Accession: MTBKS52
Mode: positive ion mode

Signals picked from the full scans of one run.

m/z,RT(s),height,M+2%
605.701,1107,3.0e0,-
112.970,1107,1.2e1,-
139.041,1107,6.1e0,-
159.970,1108,2.8e1,-
110.017,1108,1.1e1,-
253.880,1108,5.1e0,-
161.979,1108,5.0e0,-
163.107,1108,4.1e0,-
160.991,1108,3.6e0,-
185.910,1108,3.0e0,-
139.969,1109,3.2e1,-
102.086,1110,6.1e0,-
276.903,1110,1.2e1,-
115.965,1110,1.2e1,-
357.840,1110,3.0e0,-
100.964,1111,5.1e0,-
100.932,1111,1.0e1,-
416.790,1111,3.0e0,-
143.964,1112,3.0e1,-
137.960,1112,5.1e0,-
310.853,1112,1.2e1,-
170.911,1113,5.1e0,-
182.974,1113,2.7e1,-
154.969,1113,1.3e1,-
107.955,1114,1.6e1,-
482.752,1114,4.1e0,-
249.064,1114,3.0e0,-
101.972,1114,3.0e0,-
208.941,1115,4.1e0,-
428.760,1115,3.0e0,-
128.955,1115,5.6e1,-
145.941,1115,3.9e1,-
149.972,1115,8.6e0,-
101.041,1115,3.0e0,-
103.952,1116,6.1e0,-
157.038,1117,5.1e0,-
247.852,1117,3.0e0,-
138.977,1117,6.1e0,-
149.053,1118,7.1e0,-
130.966,1118,4.7e1,-
129.954,1118,1.1e1,-
114.961,1119,1.2e1,-
111.981,1119,1.1e1,-
118.946,1120,4.9e1,-
253.839,1122,3.0e0,-
153.964,1122,3.0e0,-
338.859,1123,1.5e1,-
142.963,1124,2.4e1,-
100.937,1124,1.9e1,-
143.963,1125,3.3e1,-
141.003,1126,5.6e0,-
130.971,1127,4.5e1,-
108.964,1127,6.1e0,-
297.086,1127,4.1e0,-
131.926,1127,5.1e0,-
103.953,1127,5.1e0,-
105.954,1128,5.1e0,-
486.736,1128,2.0e0,-
162.942,1128,2.0e0,-
139.017,1129,7.1e0,-
106.994,1129,4.1e0,-
136.949,1129,5.1e0,-
398.735,1129,3.0e0,-
111.030,1130,9.1e0,-
115.958,1130,6.1e0,-
144.990,1130,3.0e0,-
186.956,1130,2.0e1,-
114.974,1130,1.5e1,-
433.770,1130,2.0e0,-
130.976,1131,3.2e1,-
128.957,1131,4.0e1,-
184.999,1133,5.1e0,-
107.952,1133,1.7e1,-
114.071,1133,8.7e0,-
128.040,1133,3.0e0,-
100.936,1134,1.6e1,-
142.961,1134,1.3e1,-
574.676,1134,3.0e0,-
117.937,1134,3.7e1,-
149.958,1135,6.5e0,-
139.028,1136,1.3e1,-
385.817,1136,3.0e0,-
471.796,1137,2.0e0,-
130.972,1138,4.1e1,-
102.094,1138,5.1e0,-
116.959,1138,7.9e0,-
195.907,1139,7.1e0,-
111.970,1139,7.1e0,-
112.958,1139,7.0e0,-
182.970,1140,1.1e1,-
128.956,1141,4.1e1,-
163.090,1141,7.1e0,-
408.807,1141,1.1e1,-
187.919,1142,3.0e0,-
141.003,1142,6.1e0,-
128.031,1143,5.1e0,-
146.940,1144,1.6e1,-
400.772,1144,3.0e0,-
258.890,1144,2.2e1,-
102.095,1144,1.0e1,-
118.942,1145,4.5e1,-
139.029,1145,1.0e1,-
367.816,1145,2.0e0,-
101.962,1146,3.0e0,-
114.974,1147,1.1e1,-
126.984,1147,3.0e0,-
107.952,1147,2.3e1,-
151.073,1147,2.0e0,-
135.949,1148,3.8e1,-
143.970,1149,2.4e1,-
451.749,1149,3.0e0,-
163.941,1149,1.6e1,-
101.061,1149,2.0e0,-
133.957,1150,4.1e0,-
116.968,1150,3.0e0,-
163.112,1151,8.1e0,-
234.858,1151,3.0e0,-
113.967,1151,6.1e1,-
114.079,1151,9.1e0,-
271.895,1152,2.0e0,-
102.090,1152,6.1e0,-
129.960,1153,4.1e0,-
115.950,1153,3.0e0,-
130.971,1153,3.7e1,-
262.869,1154,9.1e0,-
126.932,1154,4.1e0,-
115.975,1155,5.1e0,-
149.957,1155,1.4e1,-
151.949,1156,9.1e0,-
131.927,1156,3.0e0,-
165.064,1156,2.0e0,-
130.967,1157,2.4e1,-
271.874,1158,3.0e0,-
152.960,1158,2.0e0,-
147.056,1158,3.0e0,-
118.946,1159,4.4e1,-
128.957,1159,3.6e1,-
145.936,1160,4.0e1,-
102.137,1161,2.0e0,-
218.882,1162,3.0e0,-
130.971,1163,3.1e1,-
151.073,1164,2.0e0,-
117.939,1164,4.1e1,-
138.970,1165,2.0e0,-
137.970,1166,6.1e0,-
102.092,1166,5.9e0,-
115.978,1166,3.0e0,-
139.964,1167,1.2e1,-
